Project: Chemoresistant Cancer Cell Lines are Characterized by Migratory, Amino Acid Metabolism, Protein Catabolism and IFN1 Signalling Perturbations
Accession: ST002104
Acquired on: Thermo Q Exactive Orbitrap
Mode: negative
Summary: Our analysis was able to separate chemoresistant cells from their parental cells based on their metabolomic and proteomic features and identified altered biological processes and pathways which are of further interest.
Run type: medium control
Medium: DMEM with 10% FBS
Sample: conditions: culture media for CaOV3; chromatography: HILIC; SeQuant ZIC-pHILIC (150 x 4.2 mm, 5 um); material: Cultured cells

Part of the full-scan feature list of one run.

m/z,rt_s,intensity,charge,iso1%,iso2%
335.3971,986,3.3e5,-,-,-
162.9362,986,2.8e5,-,-,-
328.8786,987,5.0e5,-,-,-
198.9360,987,4.9e5,-,-,-
367.8564,987,4.0e5,-,-,-
380.8895,987,3.8e5,-,-,-
103.0035,987,4.1e5,-,-,-
180.9515,988,1.1e6,-,-,-
392.8553,989,3.2e5,-,-,-
221.8114,990,4.0e5,-,-,-
218.8276,990,3.4e5,-,-,-
337.8972,990,2.8e5,-,-,-
460.8463,991,4.2e5,-,-,-
205.8215,991,3.2e5,-,-,-
288.8863,992,3.0e5,-,-,-
202.8996,993,2.9e5,-,-,-
387.8510,993,2.6e5,-,-,-
143.9911,993,2.6e5,-,-,-
100.9824,994,8.7e5,-,-,-
253.9578,995,4.1e5,-,-,-
132.8779,996,4.8e5,-,-,-
179.0557,996,3.5e5,-,-,-
132.8503,996,2.8e5,-,-,-
262.9068,997,4.4e5,-,-,-
394.8505,998,3.4e5,-,-,-
223.8096,998,2.8e5,-,-,-
222.9145,999,7.2e5,-,-,-
407.6565,999,2.6e5,-,-,-
115.0034,1000,4.2e5,-,-,-
220.9015,1000,4.1e5,-,-,-
260.0229,1001,7.8e5,-,-,-
132.8501,1002,3.4e5,-,-,-
255.2325,1004,1.7e6,-,-,-
134.8733,1005,4.6e5,-,-,-
222.8984,1005,2.6e5,-,-,-
316.7258,1006,2.7e6,-,-,-
216.8299,1006,2.4e6,-,-,-
403.6605,1006,1.3e6,-,-,-
303.7646,1006,6.2e5,-,-,-
399.6647,1006,5.3e5,-,-,-
301.7667,1006,4.7e5,-,-,-
305.7628,1006,4.7e5,-,-,-
472.6290,1006,3.5e5,-,-,-
321.6960,1007,6.2e5,-,-,-
229.7904,1007,4.7e5,-,-,-
134.8565,1007,4.2e5,-,-,-
218.8277,1007,3.6e5,-,-,-
134.8827,1007,3.5e5,-,-,-
492.5934,1007,2.9e5,-,-,-
96.9878,1009,6.2e5,-,-,-
199.1701,1009,3.6e5,-,-,-
132.8852,1009,2.8e5,-,-,-
134.8451,1009,2.8e5,-,-,-
94.9803,1010,2.7e6,-,-,-
323.6936,1011,6.9e5,-,-,-
132.8572,1011,3.7e5,-,-,-
307.1507,1013,2.7e5,-,-,-
318.7235,1014,6.4e5,-,-,-
131.0903,1014,2.6e5,-,-,-
276.7130,1015,5.5e5,-,-,-
357.1386,1015,5.0e5,-,-,-
325.6913,1015,4.0e5,-,-,-
313.7330,1015,2.7e5,-,-,-
383.6969,1016,2.6e6,-,-,-
238.7560,1016,2.5e6,-,-,-
335.1566,1016,1.9e6,1,17,-
156.9428,1016,8.5e5,-,-,-
130.0871,1017,2.3e6,-,-,-
134.8563,1017,3.3e5,-,-,-
319.6983,1017,3.1e5,-,-,-
256.2359,1018,3.3e5,-,-,-
474.6275,1018,2.9e5,-,-,-
401.6627,1018,1.3e6,-,-,-
405.6584,1018,7.5e5,-,-,-
293.1351,1019,8.1e5,-,-,-
116.0714,1019,7.4e5,-,-,-
278.7108,1020,3.8e5,-,-,-
132.8854,1020,3.7e5,-,-,-
232.8012,1020,2.9e5,-,-,-
134.8503,1020,2.7e5,-,-,-
293.1755,1022,3.5e5,-,-,-
381.6990,1026,1.3e6,-,-,-
165.0189,1026,3.2e5,-,-,-
385.6949,1027,2.4e6,-,-,-
328.6641,1027,1.8e6,-,-,-
387.6929,1027,9.3e5,-,-,-
159.8865,1027,3.8e5,-,-,-
232.7874,1027,3.5e5,-,-,-
297.7654,1027,3.3e5,-,-,-
368.0581,1028,2.6e5,-,-,-
219.5621,1030,4.6e5,2,35,-
241.0301,1033,6.6e5,-,-,-
440.1313,1033,5.5e5,-,-,-
515.3284,1033,3.1e5,-,-,-
219.0481,1034,4.2e5,-,-,-
245.0272,1034,4.2e5,-,-,-
295.7680,1035,5.3e5,-,-,-
285.0199,1035,4.2e5,-,-,-
359.1187,1036,2.0e6,1,22,-
263.0379,1036,2.0e6,1,10,-
276.9539,1036,1.0e6,-,-,-
215.0323,1036,2.9e5,-,-,-
201.0377,1037,1.9e6,-,-,-
161.0452,1037,7.8e5,-,-,-
242.0513,1037,3.7e5,-,-,-
278.9518,1038,8.8e5,-,-,-
299.0145,1038,4.1e5,-,-,-
235.0129,1038,3.4e5,-,-,-
253.9578,1039,3.7e5,-,-,-
513.3281,1040,1.5e6,-,-,-
514.3258,1040,1.2e6,-,-,-
740.4969,1040,4.5e5,-,-,-
161.8842,1042,2.9e5,-,-,-
94.9803,1044,2.8e6,-,-,-
336.6544,1044,1.2e6,-,-,-
310.8770,1044,3.2e5,-,-,-
298.0927,1044,2.9e5,-,-,-
172.9575,1044,2.7e5,-,-,-
532.4510,1045,7.0e5,-,-,-
530.4532,1046,7.6e5,-,-,-
312.6968,1046,6.6e5,-,-,-
178.0506,1046,5.6e5,-,-,-
428.5598,1046,4.0e5,-,-,-
316.6914,1046,3.3e5,-,-,-
528.4559,1047,6.8e5,-,-,-
430.5577,1047,5.0e5,-,-,-
432.5550,1047,4.9e5,-,-,-
240.0178,1047,2.9e5,-,-,-
244.9052,1049,5.0e5,-,-,-
434.5530,1049,2.6e5,-,-,-
526.4586,1049,4.7e5,-,-,-
338.6520,1049,4.2e5,-,-,-
534.4481,1049,3.2e5,-,-,-
205.8116,1049,2.9e5,-,-,-
218.7927,1050,1.1e6,-,-,-
225.1604,1051,2.4e6,-,-,-
204.9128,1053,1.2e6,-,-,-
314.6944,1053,6.7e5,-,-,-
326.8510,1054,3.3e5,-,-,-
310.6982,1054,3.2e5,-,-,-
293.7695,1054,3.1e5,-,-,-
335.1566,1058,2.7e5,-,-,-
260.8794,1059,4.1e5,-,-,-
100.9853,1060,2.7e6,-,-,-
342.8245,1060,3.5e5,-,-,-
302.1465,1063,7.0e5,1,15,-
94.9803,1066,2.4e6,-,-,-
156.9517,1067,2.7e5,-,-,-
182.9309,1069,1.6e6,-,-,-
196.9255,1071,4.5e5,-,-,-
305.7279,1073,3.1e5,-,-,-
203.8141,1073,2.6e5,-,-,-
89.0242,1076,1.5e6,-,-,-
138.9412,1076,1.4e6,-,-,-
196.8662,1077,9.9e5,-,-,-
244.9311,1077,3.8e5,-,-,-
97.9835,1080,4.5e5,-,-,-
132.8778,1080,2.5e5,-,-,-
200.9415,1080,8.8e5,-,-,-
206.8360,1082,5.0e5,-,-,-
222.8846,1083,6.9e5,-,-,-
282.8872,1086,6.2e5,-,-,-
134.8829,1086,2.7e5,-,-,-
360.7972,1087,3.0e5,-,-,-
276.8530,1088,1.1e6,-,-,-
358.7983,1088,1.0e6,-,-,-
97.9835,1088,4.7e5,-,-,-
254.8617,1088,4.1e5,-,-,-
134.8757,1088,3.3e5,-,-,-
739.4960,1089,6.0e5,-,-,-
190.8915,1089,5.1e5,-,-,-
226.1639,1089,3.8e5,-,-,-
162.9534,1090,5.6e5,-,-,-
520.7550,1090,4.5e5,-,-,-
414.7646,1091,4.1e5,-,-,-
272.8376,1091,6.6e5,-,-,-
299.8643,1092,2.7e5,-,-,-
176.0713,1093,6.7e5,-,-,-
262.9028,1094,1.0e6,-,-,-
117.9627,1094,4.6e5,-,-,-
576.6831,1094,3.6e5,-,-,-
198.8646,1094,3.0e5,-,-,-
620.7113,1094,2.8e5,-,-,-
278.8514,1094,2.8e5,-,-,-
261.9087,1095,3.1e5,-,-,-
118.9574,1096,2.7e6,-,-,-
400.8151,1096,1.4e6,-,-,-
420.7990,1096,8.9e5,-,-,-
256.8700,1096,4.9e5,-,-,-
97.9835,1096,4.8e5,-,-,-
382.8428,1096,4.7e5,-,-,-
240.8567,1096,4.7e5,-,-,-
458.7546,1096,3.5e5,-,-,-
440.7700,1096,3.0e5,-,-,-
160.9352,1096,3.0e5,-,-,-
294.8245,1097,9.7e5,-,-,-
574.6841,1097,5.6e5,-,-,-
199.9083,1097,4.5e5,-,-,-
496.7109,1097,3.6e5,-,-,-
205.8116,1097,3.2e5,-,-,-
392.7804,1097,3.1e5,-,-,-
712.5966,1097,3.1e5,-,-,-
116.9506,1097,2.8e5,-,-,-
156.9132,1098,9.8e5,-,-,-
600.7282,1098,4.6e5,-,-,-
300.8589,1099,1.5e6,-,-,-
538.7272,1099,8.9e5,-,-,-
512.6828,1099,7.5e5,-,-,-
476.7264,1099,5.1e5,-,-,-
677.4952,1099,4.9e5,-,-,-
738.6399,1099,3.4e5,-,-,-
437.7755,1099,3.0e5,-,-,-
422.7978,1099,2.9e5,-,-,-
372.7937,1099,2.9e5,-,-,-
179.9291,1099,2.8e5,-,-,-
200.9028,1100,1.9e6,-,-,-
254.8725,1100,1.9e6,-,-,-
438.7710,1100,1.8e6,-,-,-
498.7730,1100,1.6e6,-,-,-
638.6832,1100,7.3e5,-,-,-
322.8414,1100,2.8e5,-,-,-
134.8544,1101,3.4e5,-,-,-
134.8457,1101,2.9e5,-,-,-
177.9310,1101,1.6e6,-,-,-
430.7382,1101,1.2e6,-,-,-
474.7274,1101,1.1e6,-,-,-
500.7715,1101,7.0e5,-,-,-
119.0013,1101,6.2e5,-,-,-
172.9255,1101,6.1e5,-,-,-
798.6415,1101,3.7e5,-,-,-
612.6405,1101,3.4e5,-,-,-
134.9251,1101,3.2e5,-,-,-
774.5964,1101,2.8e5,-,-,-
338.8148,1102,2.3e6,-,-,-
320.8429,1102,1.2e6,-,-,-
698.6854,1102,4.1e5,-,-,-
118.9635,1102,3.7e5,-,-,-
210.8815,1102,3.4e5,-,-,-
537.7302,1102,3.3e5,-,-,-
89.0242,1103,1.3e6,-,-,-
161.9522,1103,9.9e5,-,-,-
242.8945,1104,6.3e5,-,-,-
337.8201,1104,3.1e5,-,-,-
218.9132,1105,5.9e5,-,-,-
134.8486,1105,2.9e5,-,-,-
116.9464,1105,2.9e5,-,-,-
536.7286,1107,2.3e6,-,-,-
514.6828,1107,4.9e5,-,-,-
98.9489,1107,4.2e5,-,-,-
700.6848,1107,3.1e5,-,-,-
360.8612,1108,1.7e6,-,-,-
598.7297,1108,1.0e6,-,-,-
676.6390,1108,3.8e5,-,-,-
297.7655,1109,3.4e5,-,-,-
636.6851,1110,1.1e6,-,-,-
376.7704,1110,1.1e6,-,-,-
736.6416,1110,5.4e5,-,-,-
254.8622,1110,3.3e5,-,-,-
116.9504,1110,2.6e5,-,-,-
674.6400,1111,6.8e5,-,-,-
432.7369,1111,5.5e5,-,-,-
340.8137,1111,3.2e5,-,-,-
141.9734,1111,9.9e5,-,-,-
97.9835,1111,5.4e5,-,-,-
362.8596,1111,4.3e5,-,-,-
460.8174,1111,3.3e5,-,-,-
94.9803,1112,2.2e6,-,-,-
88.9878,1116,4.4e5,-,-,-
94.9803,1117,2.0e6,-,-,-
199.9689,1121,1.1e6,-,-,-
237.9244,1121,3.1e5,-,-,-
266.9309,1122,9.5e5,-,-,-
254.8617,1122,6.0e5,-,-,-
204.8378,1122,4.9e5,-,-,-
366.8872,1122,4.8e5,-,-,-
428.8876,1122,4.6e5,-,-,-
404.8439,1122,3.6e5,-,-,-
254.9293,1122,3.2e5,-,-,-
466.8433,1122,3.0e5,-,-,-
219.1749,1122,3.0e5,-,-,-
172.9166,1123,1.4e6,-,-,-
276.7985,1123,5.4e5,-,-,-
191.0373,1123,4.1e5,-,-,-
303.7302,1123,3.6e5,-,-,-
308.8991,1123,3.5e5,-,-,-
230.9989,1123,2.7e5,-,-,-
194.8681,1124,1.1e6,-,-,-
328.9308,1124,8.5e5,-,-,-
107.9337,1124,8.0e5,-,-,-
87.0085,1124,5.6e5,-,-,-
246.9768,1124,2.9e5,-,-,-
132.8853,1124,2.6e5,-,-,-
105.9355,1125,1.7e6,-,-,-
129.0190,1125,5.7e5,-,-,-
95.0060,1125,4.5e5,-,-,-
212.9888,1125,3.5e5,-,-,-
205.8116,1125,3.1e5,-,-,-
268.9552,1125,2.9e5,-,-,-
209.8273,1126,2.2e6,-,-,-
111.0085,1126,1.1e6,-,-,-
410.7386,1126,6.1e5,-,-,-
364.8979,1126,5.7e5,-,-,-
402.8541,1126,4.7e5,-,-,-
288.9868,1126,4.4e5,-,-,-
274.8005,1126,4.3e5,-,-,-
466.7057,1126,2.6e5,-,-,-
173.0088,1127,1.8e6,1,7,-
472.7395,1127,7.5e5,-,-,-
326.9424,1127,7.3e5,-,-,-
252.9323,1127,5.3e5,-,-,-
379.8479,1127,3.7e5,-,-,-
508.7073,1127,3.7e5,-,-,-
510.6967,1127,3.6e5,-,-,-
288.9179,1127,3.5e5,-,-,-
434.7841,1127,3.1e5,-,-,-
301.7322,1127,2.9e5,-,-,-
412.7377,1127,2.6e5,-,-,-
394.7660,1127,2.6e5,-,-,-
270.8385,1128,1.6e6,-,-,-
192.8796,1128,1.5e6,-,-,-
334.8277,1128,1.1e6,-,-,-
174.9077,1128,9.5e5,-,-,-
446.7083,1128,3.3e5,-,-,-
97.9592,1128,2.8e5,-,-,-
308.7942,1129,1.7e6,-,-,-
194.9270,1129,1.6e6,-,-,-
152.9262,1129,1.5e6,-,-,-
98.9556,1129,1.3e6,-,-,-
118.9417,1129,9.0e5,-,-,-
310.7918,1129,5.8e5,-,-,-
328.7935,1129,5.6e5,-,-,-
208.8836,1129,3.4e5,-,-,-
406.7629,1129,2.7e5,-,-,-
232.8828,1130,2.5e6,-,-,-
234.8712,1130,1.4e6,-,-,-
372.7833,1130,1.3e6,-,-,-
274.8249,1130,1.3e6,-,-,-
256.8533,1130,8.0e5,-,-,-
408.7506,1130,4.2e5,-,-,-
152.9173,1130,4.1e5,-,-,-
368.8058,1130,3.4e5,-,-,-
364.7610,1130,3.2e5,-,-,-
136.9135,1131,1.1e6,-,-,-
198.9125,1131,3.1e5,-,-,-
290.9156,1131,2.8e5,-,-,-
185.8679,1134,2.4e6,-,-,-
94.9803,1135,2.1e6,-,-,-
187.8661,1138,2.2e6,-,-,-
300.7581,1138,3.7e5,-,-,-
321.6960,1138,3.6e5,-,-,-
278.7968,1138,2.8e5,-,-,-
389.6909,1139,2.9e5,-,-,-
94.9803,1142,2.1e6,-,-,-
208.8334,1144,2.6e5,-,-,-
138.9704,1146,2.9e5,-,-,-
89.0242,1152,1.4e6,-,-,-
94.9803,1156,2.0e6,-,-,-
189.8643,1158,5.0e5,-,-,-
94.9803,1162,2.0e6,-,-,-
94.9803,1170,2.1e6,-,-,-
371.2178,1174,7.1e5,-,-,-
94.9804,1178,2.1e6,-,-,-
451.3278,1180,1.9e6,1,32,-
89.0242,1185,1.5e6,-,-,-
238.7560,1188,1.3e6,-,-,-
192.8787,1189,2.8e5,-,-,-
173.0087,1191,2.6e5,-,-,-
90.9711,1194,9.1e5,-,-,-
310.6982,1194,2.6e5,-,-,-
94.9804,1195,2.1e6,-,-,-
89.0242,1196,1.3e6,-,-,-
204.9129,1198,4.3e5,-,-,-
96.9353,1199,1.2e6,-,-,-
328.6642,1199,1.1e6,-,-,-
432.5550,1199,4.5e5,-,-,-
238.8883,1200,2.8e5,-,-,-
94.9804,1203,2.0e6,-,-,-
314.6940,1203,5.1e5,-,-,-
98.9335,1206,5.7e5,-,-,-
96.9353,1208,1.0e6,-,-,-
336.6545,1208,8.0e5,-,-,-
218.7927,1208,8.0e5,-,-,-
526.4583,1208,4.5e5,-,-,-
316.6915,1208,2.7e5,-,-,-
528.4558,1208,8.2e5,-,-,-
532.4511,1208,6.2e5,-,-,-
90.9711,1209,9.5e5,-,-,-
530.4534,1209,9.1e5,-,-,-
430.5577,1209,4.7e5,-,-,-
534.4484,1209,3.6e5,-,-,-
161.8842,1210,2.7e5,-,-,-
334.6569,1215,2.1e6,-,-,-
89.0242,1215,1.4e6,-,-,-
96.9353,1215,1.1e6,-,-,-
312.6964,1215,4.9e5,-,-,-
159.8865,1215,4.3e5,-,-,-
428.5598,1215,3.1e5,-,-,-
94.9804,1217,1.9e6,-,-,-
96.9694,1218,1.4e6,-,-,-
90.9711,1218,1.0e6,-,-,-
